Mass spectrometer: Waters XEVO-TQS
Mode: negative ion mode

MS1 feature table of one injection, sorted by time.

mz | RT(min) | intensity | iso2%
451.710 | 4.32 | 2.0e6 | -
254.414 | 4.32 | 1.8e6 | -
200.894 | 4.32 | 1.7e6 | -
140.521 | 4.37 | 4.5e6 | -
180.279 | 4.37 | 3.1e6 | -
180.215 | 4.37 | 2.7e6 | -
201.022 | 4.37 | 2.3e6 | -
201.086 | 4.37 | 2.3e6 | -
256.398 | 4.37 | 2.1e6 | -
298.842 | 4.37 | 2.1e6 | -
200.637 | 4.37 | 1.9e6 | -
89.046 | 4.37 | 1.8e6 | -
217.731 | 4.37 | 1.7e6 | -
398.707 | 4.37 | 1.7e6 | -
88.982 | 4.37 | 1.6e6 | -
59.914 | 4.37 | 1.5e6 | -
399.091 | 4.37 | 1.4e6 | -
59.594 | 4.37 | 1.3e6 | -
498.503 | 4.37 | 1.2e6 | -
136.872 | 4.37 | 1.2e6 | -
397.106 | 4.37 | 1.2e6 | -
398.835 | 4.37 | 1.0e6 | -
216.578 | 4.41 | 1.2e7 | -
217.347 | 4.41 | 5.5e6 | -
216.386 | 4.41 | 3.4e6 | -
218.179 | 4.41 | 2.5e6 | -
298.586 | 4.41 | 1.8e6 | -
298.906 | 4.41 | 1.7e6 | -
217.795 | 4.41 | 1.6e6 | -
298.970 | 4.41 | 1.4e6 | -
217.283 | 4.45 | 1.1e7 | -
125.924 | 4.45 | 2.7e6 | -
255.950 | 4.45 | 2.1e6 | -
136.936 | 4.45 | 2.1e6 | -
123.491 | 4.45 | 2.0e6 | -
125.540 | 4.45 | 1.7e6 | -
217.475 | 4.45 | 1.7e6 | -
119.201 | 4.45 | 1.6e6 | -
299.098 | 4.45 | 1.5e6 | -
253.133 | 4.45 | 1.3e6 | -
